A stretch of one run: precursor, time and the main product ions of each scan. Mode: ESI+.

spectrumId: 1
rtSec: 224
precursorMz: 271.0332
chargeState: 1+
mass: [108.0440,116.0272,156.0108,158.0816,183.1158,197.0964,201.0909,211.0743,211.1106,225.0912,225.1279,225.1616,229.0868,229.1223,243.1148,243.1399,247.0849,251.0490,253.0988,253.1325,253.1976,265.0653]
ab: [12.8,9.6,100.0,2.6,3.2,2.7,4.0,2.7,9.3,6.2,8.0,2.5,2.7,3.8,8.1,6.1,2.8,6.1,5.6,6.2,2.6,2.9]

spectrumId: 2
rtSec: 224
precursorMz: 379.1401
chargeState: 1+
mass: [62.9878,223.9965,319.1655,333.1436,347.1229,347.1588,361.1361,361.1755,361.2152]
ab: [5.6,4.7,4.9,10.4,18.3,100.0,9.8,31.0,7.5]

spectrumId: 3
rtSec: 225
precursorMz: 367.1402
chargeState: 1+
mass: [188.0809,278.1467,322.0912,322.1062,322.1386,335.1617,349.1767]
ab: [2.1,1.7,2.6,2.1,100.0,1.0,1.2]

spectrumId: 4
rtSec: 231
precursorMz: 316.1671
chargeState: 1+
mass: [148.1125,176.1066,248.1060,272.2007]
ab: [9.1,100.0,6.6,29.6]

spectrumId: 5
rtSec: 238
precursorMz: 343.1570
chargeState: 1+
mass: [74.9214,77.0036,118.1221,153.1258,207.9542,215.8078,256.2478,343.1613]
ab: [14.1,14.8,15.6,17.5,16.7,15.4,17.3,100.0]

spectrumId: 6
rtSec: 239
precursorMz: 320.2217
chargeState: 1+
mass: [110.0962,152.1071,242.1898,260.2003,278.2106,288.1200,302.2097,320.2233]
ab: [0.9,0.6,0.9,4.2,5.6,1.0,2.1,100.0]

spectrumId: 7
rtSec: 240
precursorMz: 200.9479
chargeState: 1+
mass: [172.9529,176.0618,177.0696,195.0804,200.9479]
ab: [3.4,0.5,3.4,0.7,100.0]

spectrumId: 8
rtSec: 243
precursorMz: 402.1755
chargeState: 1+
mass: [55.0725,112.9755,236.1495,274.7152,282.9886,334.3228,340.8925,342.1414,358.2078,370.1719,372.2784,384.1534]
ab: [22.4,25.9,100.0,22.5,37.3,31.1,28.8,27.5,26.8,50.9,25.0,50.6]

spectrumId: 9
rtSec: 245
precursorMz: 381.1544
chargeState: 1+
mass: [56.0059,92.0770,107.1412,131.0276,201.0098,238.0718,243.0794,289.1508,307.1278,307.1684,314.9402,316.1167,317.1201,321.1471,335.1630,349.1462,349.1748,363.1567,363.1973,363.2331,364.1429,381.1543]
ab: [3.6,3.9,3.8,3.9,4.0,3.9,8.6,5.8,4.0,3.9,3.7,5.0,20.7,7.4,6.5,20.5,23.1,9.9,17.5,5.2,3.9,100.0]

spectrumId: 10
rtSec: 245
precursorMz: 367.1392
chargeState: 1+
mass: [150.8125,182.1547,196.0303,198.2137,289.1168,294.7894,303.0998,307.1305,307.1711,317.1166,321.1501,322.1410,335.1255,335.1612,339.1346,339.1668,349.0904,349.1435,349.1792,349.2181,349.2541,367.1351]
ab: [6.1,6.4,6.3,6.6,6.5,6.0,6.6,18.3,10.6,15.1,12.9,18.5,70.3,15.4,10.1,6.3,8.7,22.2,16.2,11.1,7.5,100.0]

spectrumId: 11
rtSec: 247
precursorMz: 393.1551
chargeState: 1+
mass: [59.0146,80.9900,132.1592,144.1271,157.8185,172.9959,182.8561,187.0732,235.1799,247.9075,256.7142,313.1136,314.1263,333.1429,333.1821,344.1507,347.1583,361.1408,361.1769,375.1526,375.1930]
ab: [23.3,25.7,25.4,29.2,24.3,29.7,26.8,26.0,44.7,25.6,37.6,27.4,60.7,71.6,38.6,27.3,61.4,81.5,85.9,93.4,100.0]

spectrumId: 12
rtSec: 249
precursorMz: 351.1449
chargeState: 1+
mass: [54.0782,54.9950,119.0387,131.8870,148.1613,197.9474,277.1188,278.1009,291.1339,305.1139,305.1457,307.0256,309.1100,312.9615,319.0917,319.1302,319.1668,323.1639,333.1084,333.1438,337.1106]
ab: [17.2,18.8,20.8,20.2,17.4,17.4,37.0,20.7,32.4,59.4,31.7,42.7,21.0,20.0,33.5,100.0,85.9,35.1,34.2,48.5,18.3]

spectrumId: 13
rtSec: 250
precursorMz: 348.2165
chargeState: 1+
mass: [316.1896,348.2181]
ab: [4.4,100.0]

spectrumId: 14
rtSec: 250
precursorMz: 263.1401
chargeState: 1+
mass: [152.0702,219.1505,231.1490,263.1387]
ab: [2.4,0.9,2.8,100.0]

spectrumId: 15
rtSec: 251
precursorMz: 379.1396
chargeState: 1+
mass: [52.0076,71.0381,96.0049,102.1396,104.8914,137.0607,151.9017,158.0586,159.0636,164.0082,225.0434,315.1353,319.1312,333.1458,347.1219,347.1591,361.1376,361.1787,364.2418,373.0056,379.1408]
ab: [2.7,2.8,2.7,3.1,3.1,3.0,3.7,12.5,8.4,2.8,2.8,4.6,6.4,4.1,10.1,64.3,15.5,8.4,3.4,3.3,100.0]

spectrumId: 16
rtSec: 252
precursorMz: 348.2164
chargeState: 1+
mass: [272.2012,316.1900,348.2181]
ab: [0.5,4.3,100.0]

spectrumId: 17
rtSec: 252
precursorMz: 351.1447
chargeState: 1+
mass: [52.0649,57.9984,148.8100,153.1576,170.7934,174.1816,277.1197,291.1365,291.1731,305.1154,312.2951,317.1176,319.1298,319.1669,323.1348,326.0574,333.1458,333.1835,340.9712]
ab: [18.9,19.0,24.3,20.1,20.2,18.6,21.8,43.9,21.2,33.3,19.1,20.2,100.0,94.4,36.7,22.8,63.7,59.4,21.3]

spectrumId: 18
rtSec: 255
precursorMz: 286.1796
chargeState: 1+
mass: [156.0108,157.0145,226.1577,286.1791]
ab: [2.0,2.6,1.5,100.0]

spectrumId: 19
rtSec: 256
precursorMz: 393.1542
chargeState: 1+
mass: [55.9475,67.0525,82.8973,89.9449,103.9376,108.8898,119.8937,169.0983,333.1123,333.1460,347.1568,347.1981,348.1426,349.1700,361.1388,361.1758,375.1515,375.1910,376.1565,383.9990,393.1591]
ab: [1.8,2.3,2.1,1.9,2.1,2.1,2.1,2.1,2.6,4.3,4.1,2.5,3.3,2.2,7.2,5.6,5.3,8.7,2.0,3.4,100.0]

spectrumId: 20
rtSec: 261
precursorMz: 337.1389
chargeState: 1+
mass: [57.9509,124.1622,151.0386,171.9472,186.9752,217.0966,233.0921,241.0972,242.0795,244.0966,245.0913,259.1075,270.0754,277.1174,282.7849,287.1018,291.1343,305.1122,319.1299,319.1645,319.2090,337.1407]
ab: [1.2,2.4,1.2,1.3,1.5,4.2,2.5,8.6,4.6,3.8,100.0,20.7,6.7,19.5,1.2,41.3,3.0,44.9,2.7,1.4,1.3,82.2]

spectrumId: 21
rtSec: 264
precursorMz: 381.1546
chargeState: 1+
mass: [67.0802,150.8136,169.0434,173.1862,197.8486,225.2834,227.9999,232.1684,273.8232,287.1443,294.0860,307.1310,307.1673,317.1467,321.1458,325.1167,349.0950,349.1394,349.1753,350.9161,363.1572,363.2295]
ab: [20.6,23.1,20.5,19.9,23.0,31.6,21.1,22.9,20.3,21.0,35.3,35.7,22.6,20.3,39.2,20.7,61.1,66.6,56.1,20.2,54.2,100.0]

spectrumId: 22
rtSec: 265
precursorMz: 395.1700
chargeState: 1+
mass: [93.1086,171.8692,180.9626,184.0979,215.9152,246.1946,303.1339,321.1469,335.1245,335.1619,335.2360,336.6657,345.1464,349.1349,349.1788,363.1144,363.1569,363.1945,367.1259,377.2432,384.0013,395.1715]
ab: [2.6,3.3,3.1,2.8,2.9,2.8,2.7,4.6,5.9,6.8,8.3,2.9,4.3,3.0,4.7,5.2,15.4,6.0,2.7,5.3,7.3,100.0]

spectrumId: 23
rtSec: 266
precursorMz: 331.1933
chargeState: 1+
mass: [146.0105,162.0538,189.0664,229.0988,243.1122,252.2738,257.0919,257.1291,259.1089,267.1150,271.1079,271.1440,275.1391,285.1231,295.1065,299.1054,299.1416,303.1331,313.0857,313.1173]
ab: [2.4,9.5,6.9,6.8,4.1,2.4,16.3,9.2,2.4,2.4,19.0,2.6,16.9,28.7,11.3,6.4,5.2,23.0,4.7,100.0]

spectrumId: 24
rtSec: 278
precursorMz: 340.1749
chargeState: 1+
mass: [95.0850,114.0908,140.0703,155.1062,161.0950,166.0859,175.1111,179.1063,202.1219,203.1060,207.1372,212.0915,230.1164,234.1481,235.1319,248.1267,262.1429,276.1237,280.1549,294.1692,308.1137,308.1504]
ab: [13.1,22.4,10.4,11.3,7.5,9.7,23.0,8.3,15.0,34.2,22.1,6.6,9.5,17.2,10.7,10.5,24.5,7.8,17.4,100.0,10.0,24.9]

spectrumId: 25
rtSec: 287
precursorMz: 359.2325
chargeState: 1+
mass: [96.0805,107.0852,122.0960,133.1007,135.0800,136.1115,149.0956,160.1120,161.0957,164.1065,176.1071,178.1221,196.1323,205.1331,223.1435,225.1593,251.1379,264.1602,312.1953,341.2218,342.2063,359.2335]
ab: [2.1,4.2,2.8,3.3,8.6,2.0,4.4,2.7,6.5,5.3,2.3,3.5,3.2,26.1,1.7,1.6,1.5,1.8,5.0,5.4,5.5,100.0]

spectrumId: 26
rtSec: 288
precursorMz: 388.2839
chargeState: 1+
mass: [326.2815,370.2714,388.2873]
ab: [0.8,1.1,100.0]

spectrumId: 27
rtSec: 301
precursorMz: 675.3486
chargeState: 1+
mass: [66.9270,75.0375,75.0418,154.1222,176.1064,177.1099,206.1165,207.1198,216.1016,234.1118,235.1149,293.1501,601.3463,602.3499,603.3525,675.3467]
ab: [1.1,4.3,0.8,0.5,25.6,6.7,3.3,0.7,0.7,3.6,0.9,0.8,24.6,26.0,4.0,100.0]

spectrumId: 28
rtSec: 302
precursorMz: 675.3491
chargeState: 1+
mass: [75.0387,77.0513,176.1066,177.1110,206.1179,234.1119,290.1139,554.1152,601.3461,602.3499,643.2330,662.6838,675.3470]
ab: [5.3,0.6,16.4,1.8,2.1,2.8,0.6,0.5,21.4,7.3,0.5,0.5,100.0]

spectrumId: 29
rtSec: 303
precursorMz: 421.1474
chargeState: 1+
mass: [219.1127,389.1708,393.1561,403.1456,403.2631,421.1447]
ab: [0.6,0.9,0.6,0.8,1.5,100.0]

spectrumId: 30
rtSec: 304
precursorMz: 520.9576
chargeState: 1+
mass: [57.9103,67.9317,79.0498,111.0140,123.0434,124.9327,165.8759,180.0605,226.7875,236.7690,355.2460,425.1511,439.7383,459.1652,480.0403,502.2031]
ab: [38.5,36.5,35.8,39.9,38.7,42.0,35.9,34.8,43.4,39.1,36.2,38.1,41.6,44.9,51.7,100.0]

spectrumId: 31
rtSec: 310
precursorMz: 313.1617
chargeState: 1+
mass: [189.9717,204.0437,239.1067,243.0853,253.0873,253.1233,267.1026,267.1369,279.0233,285.1504,295.1064,295.1345,303.0212,313.1613]
ab: [1.1,1.8,0.6,0.8,0.8,1.2,0.7,1.5,0.9,1.0,0.6,1.2,0.6,100.0]

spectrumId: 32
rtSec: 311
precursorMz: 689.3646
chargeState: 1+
mass: [190.1221,191.1259,220.1326,221.1365,248.1275,249.1312,307.1645,533.2866,545.5269,615.3627,616.3654,689.3627]
ab: [16.7,2.8,8.1,0.9,16.1,2.8,1.8,1.1,0.5,17.1,9.1,100.0]

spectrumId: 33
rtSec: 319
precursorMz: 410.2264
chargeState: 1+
mass: [119.0849,145.1331,154.0859,347.1492,354.2419,355.2452,375.1470,378.1570,392.1252,392.1516,392.1716,392.2159,393.1494,393.1696,393.2189,410.2263]
ab: [1.1,1.6,1.3,1.0,3.6,1.1,1.3,1.4,1.2,2.1,2.4,85.1,1.0,1.0,21.3,100.0]

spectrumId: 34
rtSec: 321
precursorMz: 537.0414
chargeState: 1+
mass: [132.8769,180.9644,200.8215,216.0103,321.7886,359.0565,402.9007,410.8760,419.1935,423.6912,437.3036,443.7230,487.2837,501.2060,501.2983,504.2316,505.2189,519.3035]
ab: [17.9,22.9,18.5,18.4,22.5,18.4,19.6,19.1,20.7,21.1,58.6,18.8,51.8,19.5,30.7,35.7,17.9,100.0]

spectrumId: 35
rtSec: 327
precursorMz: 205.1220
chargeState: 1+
mass: [121.0643,121.1005,131.0849,133.1007,135.0798,145.0645,145.1006,147.0795,149.0594,149.0956,159.0798,159.1163,161.0958,163.0749,163.1111,173.0595,177.0544,177.0904,177.1268,187.0748,187.1111,205.1197]
ab: [1.7,1.1,2.6,1.0,2.0,3.3,7.1,1.4,1.8,1.6,3.9,5.7,2.3,3.2,3.9,1.4,3.3,5.9,4.2,3.2,5.1,100.0]

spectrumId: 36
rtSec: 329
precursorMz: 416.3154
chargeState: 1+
mass: [71.0648,160.1110,186.1273,226.1591,253.9788,307.2921,318.2781,320.0377,321.1307,335.1490,354.1722,370.1689,380.2948,381.1530,384.1481,398.1621,398.1972,398.2358,398.3073,405.1003,407.9976,416.3184]
ab: [0.7,1.3,2.2,2.6,0.8,0.7,5.0,0.7,1.2,1.0,0.8,1.1,1.1,1.6,1.3,1.4,2.1,1.2,1.8,0.7,1.5,100.0]

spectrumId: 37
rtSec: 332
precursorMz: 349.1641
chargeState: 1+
mass: [109.1007,187.1119,197.1045,201.0898,229.1208,243.0992,243.1367,247.1321,271.1310,275.0869,275.1282,285.1488,289.0631,289.1110,289.1452,303.1566,307.1299,317.1041,317.1473,321.1494,331.1219,331.1560]
ab: [47.1,36.4,33.3,35.6,42.6,37.9,46.3,32.5,65.8,34.2,43.1,45.1,60.1,54.1,55.6,63.7,39.7,53.3,69.4,60.3,42.1,100.0]

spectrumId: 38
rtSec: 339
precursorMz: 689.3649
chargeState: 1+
mass: [66.9270,176.1065,177.1111,206.1168,216.0997,234.1122,293.1468,569.4655,601.2675,601.3461,602.3493,689.3620]
ab: [0.6,27.9,2.7,3.8,0.8,3.2,0.5,0.7,0.9,33.4,12.7,100.0]

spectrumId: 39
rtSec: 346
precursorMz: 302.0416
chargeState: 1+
mass: [101.0591,186.0154,282.0082,290.0150,302.0413]
ab: [1.5,1.0,0.6,1.3,100.0]

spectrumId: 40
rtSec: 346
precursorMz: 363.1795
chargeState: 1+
mass: [121.0650,135.0808,239.1064,245.1160,257.1190,267.1056,271.1332,285.1509,287.1311,299.1311,299.1662,303.1317,303.1666,317.0667,317.1789,327.1611,327.1977,331.1264,331.1669,345.1381,345.1729,345.2205]
ab: [25.8,23.7,27.5,23.8,23.5,23.8,23.2,30.6,41.5,27.3,41.8,44.9,28.6,29.3,30.8,31.0,25.2,75.2,36.0,34.0,100.0,28.5]

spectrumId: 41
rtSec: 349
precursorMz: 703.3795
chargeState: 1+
mass: [95.0749,97.9209,127.0744,143.0687,148.8307,149.0959,165.0659,190.1220,191.1285,220.1322,243.1008,245.8535,248.1274,249.1299,269.2644,307.1638,360.3444,377.0949,533.2863,615.3617,616.3636,703.3792]
ab: [0.8,0.9,0.8,0.8,0.8,0.8,0.9,21.9,1.1,9.8,0.8,0.8,15.3,0.9,0.9,1.7,0.8,0.8,2.9,23.0,3.6,100.0]

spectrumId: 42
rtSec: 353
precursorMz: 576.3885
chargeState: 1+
mass: [64.0425,166.1221,167.1256,168.1280,234.0888,308.2204,309.2243,396.1913,539.3472,540.3507,544.3246,557.3575,558.3680,559.3745,576.3849]
ab: [1.9,100.0,13.2,1.1,1.8,2.4,3.6,2.0,2.1,2.0,1.2,9.3,12.1,3.3,65.4]

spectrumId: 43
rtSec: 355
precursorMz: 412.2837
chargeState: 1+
mass: [50.0789,68.1006,68.8874,71.0382,133.1346,134.1703,177.9794,311.1639,319.3051,331.2195,407.9942,412.2862]
ab: [4.3,4.7,4.5,5.7,4.9,5.5,5.0,5.3,5.3,5.1,6.3,100.0]

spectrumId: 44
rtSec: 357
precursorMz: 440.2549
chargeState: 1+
mass: [62.9828,80.9985,84.9741,96.0942,134.0186,147.0040,165.9201,236.2673,408.1592,408.2298,422.1482]
ab: [23.0,25.9,21.6,22.9,25.1,22.6,22.5,21.5,27.6,100.0,76.6]

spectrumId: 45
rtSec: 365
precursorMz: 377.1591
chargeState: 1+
mass: [156.1028,175.1116,217.1230,229.0860,249.0746,257.1186,271.1338,275.0926,285.1502,299.1293,299.1648,303.0865,313.1447,313.1808,317.1452,321.0999,331.1587,345.1422,345.2175,359.1500,359.1927,377.1605]
ab: [3.0,2.8,2.7,2.6,18.3,3.8,2.9,2.9,3.9,4.6,3.3,2.7,3.9,2.7,5.3,4.3,3.5,5.4,6.0,8.6,6.8,100.0]

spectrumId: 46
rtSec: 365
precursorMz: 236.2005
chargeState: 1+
mass: [140.0613,163.0534,168.0561,187.0544,191.1426,192.0564,196.0507,200.0618,211.0539,212.0603,215.0493,216.0564,220.0512,221.0948,224.0614,228.0565,230.0723,233.0380]
ab: [12.5,4.6,30.7,7.8,9.8,95.7,4.6,28.8,10.2,5.9,10.8,66.5,51.3,9.8,100.0,7.2,13.0,11.1]

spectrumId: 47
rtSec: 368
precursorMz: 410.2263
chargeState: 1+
mass: [154.0857,164.1064,208.1326,236.1638,310.1731,372.2520,373.2558,410.2260]
ab: [1.2,0.9,0.6,0.7,0.7,0.8,0.6,100.0]

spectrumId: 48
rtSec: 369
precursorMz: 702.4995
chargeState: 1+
mass: [78.0543,89.0592,184.2053,200.1998,332.2783,333.2816,376.3040,377.3067,410.2215,420.3301,421.3339,464.3565,464.4167,465.3590,508.3822,509.3857,552.4080,553.4099,605.5485,679.7077,681.5482,702.4979]
ab: [4.6,2.6,3.6,4.1,40.2,10.2,54.8,11.8,5.2,66.6,19.5,56.5,1.6,21.7,30.4,11.7,14.5,6.4,1.6,1.8,1.5,100.0]

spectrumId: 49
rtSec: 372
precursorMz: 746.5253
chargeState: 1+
mass: [82.9460,83.0577,89.0594,114.0911,184.2056,185.2084,200.2000,332.2785,333.2813,376.3045,377.3077,420.3308,421.3339,464.3569,465.3601,508.3830,509.3864,552.4086,553.4134,596.4335,597.4390,746.5239]
ab: [5.2,4.4,5.6,2.0,9.4,2.6,3.0,49.1,14.7,63.6,23.4,92.5,39.1,65.6,32.0,73.6,40.0,26.6,15.7,11.1,7.9,100.0]

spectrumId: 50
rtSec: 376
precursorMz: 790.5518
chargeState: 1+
mass: [89.0593,182.1903,184.2052,258.7984,332.2784,375.3621,376.3044,377.3100,420.3301,421.3319,464.3562,465.3615,508.3822,509.3842,552.4087,553.4123,596.4325,597.4423,640.4606,707.0452,753.7931,790.5490]
ab: [5.9,4.1,11.7,2.6,40.2,2.6,60.5,7.2,100.0,17.6,79.7,14.8,80.7,14.4,74.6,17.8,22.0,7.1,7.4,2.6,4.5,96.4]

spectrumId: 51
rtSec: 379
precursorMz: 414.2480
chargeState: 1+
mass: [95.0847,112.1112,119.0845,121.0639,123.0795,135.0795,145.1324,177.0893,192.1004,205.1215,333.1693,337.1636,347.1453,351.1800,354.1421,354.1741,361.1656,368.1870,379.1743,382.1360,396.1463,396.1881]
ab: [39.0,55.8,40.7,42.5,55.5,43.2,58.9,39.8,41.3,42.1,48.9,62.6,44.5,58.9,50.9,56.7,39.6,92.9,46.0,64.7,60.6,100.0]

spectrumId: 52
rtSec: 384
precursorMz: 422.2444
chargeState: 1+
mass: [67.9810,71.0996,79.0109,148.0653,159.1164,164.1065,168.1023,169.9506,170.9617,191.9084,196.0118,203.0766,230.9216,243.0120,308.1757,321.2620,323.0211,386.2718,392.2397,403.1231,404.1259,422.2434]
ab: [0.5,0.5,0.5,0.5,0.6,0.6,0.6,0.5,0.6,0.5,0.5,0.6,0.5,0.5,1.2,0.5,0.8,1.5,0.6,1.5,0.6,100.0]

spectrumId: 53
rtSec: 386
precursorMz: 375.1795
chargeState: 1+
mass: [121.1012,145.1014,147.0797,155.0335,157.1013,191.0708,211.1113,219.1380,225.1283,255.1382,271.1326,279.1378,301.1451,311.1651,315.1282,315.1610,329.1760,343.1237,343.1588,357.1724,357.2087,375.1817]
ab: [2.0,3.4,8.2,2.6,2.2,2.1,2.4,2.9,2.1,2.7,2.2,2.0,3.2,2.1,3.9,4.5,3.4,2.8,2.9,6.0,2.2,100.0]

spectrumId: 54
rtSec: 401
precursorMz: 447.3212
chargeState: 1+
mass: [54.9265,56.0261,61.0828,76.9794,92.0711,106.8771,112.1127,121.0837,257.0959,302.1862,347.1083,423.3298,429.3125]
ab: [25.2,27.2,25.9,28.4,30.8,27.7,28.8,28.8,28.7,26.6,29.3,27.1,100.0]

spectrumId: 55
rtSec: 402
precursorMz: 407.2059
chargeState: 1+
mass: [107.0849,145.1005,147.0794,151.0748,175.1104,185.0951,187.1103,205.1214,217.1206,269.1526,283.1336,285.1230,297.1087,329.1382,347.1558,347.1967,363.1751,371.1878,375.1490,389.1574,389.1996,407.2119]
ab: [4.0,4.5,6.1,4.3,4.2,3.9,4.2,5.3,3.9,4.0,4.3,8.7,4.0,5.2,6.6,4.6,4.8,4.5,7.7,5.0,8.0,100.0]

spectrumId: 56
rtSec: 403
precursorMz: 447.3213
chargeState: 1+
mass: [93.0692,107.0848,149.0952,159.1489,161.1315,170.1172,184.1328,191.1426,203.1420,208.1322,210.1488,226.1427,228.1595,238.1783,243.1688,260.2003,379.2946,387.1852,429.3103,430.2941,431.9995,447.3248]
ab: [1.4,1.4,1.7,1.3,2.4,7.5,16.6,1.4,2.9,2.4,5.4,2.5,1.5,1.4,1.9,2.1,1.3,1.4,36.7,2.0,1.5,100.0]

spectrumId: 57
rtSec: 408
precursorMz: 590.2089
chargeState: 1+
mass: [122.0960,136.1116,137.1150,166.1220,167.1253,178.1221,196.1327,197.1360,198.1386,530.1873,590.2036]
ab: [3.3,23.1,2.6,2.1,1.1,2.0,100.0,12.9,1.5,1.1,4.6]

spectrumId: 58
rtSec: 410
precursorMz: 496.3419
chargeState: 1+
mass: [55.0201,55.0352,136.0613,139.9501,141.1277,147.1167,169.1008,175.1108,182.1536,208.1333,252.1593,256.1346,303.2054,304.2102,341.0852,369.3036,370.8606,458.2951,477.3128,478.2790,478.3324,496.3357]
ab: [1.6,3.3,19.1,1.6,1.6,2.4,1.7,1.7,100.0,1.7,9.5,1.7,7.3,3.1,1.6,1.8,1.6,2.8,3.8,3.6,10.9,81.0]

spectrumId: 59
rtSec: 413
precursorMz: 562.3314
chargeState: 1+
mass: [102.0544,156.1016,157.1055,452.2732,470.2838,471.2870,487.2997,488.2945,489.2968,508.2986,526.3105,527.3132,543.3257,544.3215,545.3242,562.3320]
ab: [0.5,5.7,0.6,0.9,2.5,0.5,1.0,14.8,3.1,1.1,5.7,1.4,1.3,18.8,5.3,100.0]

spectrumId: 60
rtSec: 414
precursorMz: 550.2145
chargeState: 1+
mass: [122.0961,123.0992,164.1068,182.1173,183.1210,184.1233,200.1285,299.9638,468.9768,469.9814,489.2014,490.1951,532.3616]
ab: [35.5,2.9,6.8,100.0,9.9,1.2,1.2,1.2,6.9,3.0,1.1,4.1,1.1]

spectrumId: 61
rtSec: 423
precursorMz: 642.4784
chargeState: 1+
mass: [54.0285,54.9759,76.9434,88.0274,173.9333,227.9586,265.7907,296.3439,360.3093,361.3141,404.3354,405.3435,448.3613,452.4872,461.4268,480.7422,492.3893,549.7485,642.4763]
ab: [3.8,3.6,3.9,3.3,3.6,3.6,3.9,4.0,34.7,6.8,46.1,5.9,25.8,3.9,3.9,3.9,22.4,3.7,100.0]

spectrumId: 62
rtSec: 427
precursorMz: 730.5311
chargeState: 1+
mass: [212.2380,220.2798,234.9900,348.3340,360.3094,361.3142,379.2949,395.8696,404.3359,405.3416,412.0522,448.3620,449.3678,485.1054,492.0145,492.3893,493.3888,509.9690,536.4132,537.4239,580.4463,730.5287]
ab: [10.8,6.8,6.2,7.1,59.1,16.9,6.2,6.7,41.9,17.2,6.8,74.1,21.7,8.9,6.4,53.0,32.2,7.0,33.3,19.3,17.8,100.0]

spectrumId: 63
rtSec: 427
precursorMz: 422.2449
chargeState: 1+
mass: [146.0919,354.2409,390.1809,390.2182,422.2451]
ab: [15.1,5.1,1.2,100.0,31.0]

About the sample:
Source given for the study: environmental samples
MS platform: LTQ Orbitrap Elite
Preparation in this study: Seawater dissolved organic matter extracted by PPL solid-phase extraction; DDA LC-MS/MS in positive mode on an LTQ Orbitrap Elite.
Sample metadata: extract: PPL solid-phase extraction; material: seawater dissolved organic matter; method: positive mode DDA LC-MS/MS, LTQ Orbitrap Elite; setting: coastal pier, diel sampling
Dataset: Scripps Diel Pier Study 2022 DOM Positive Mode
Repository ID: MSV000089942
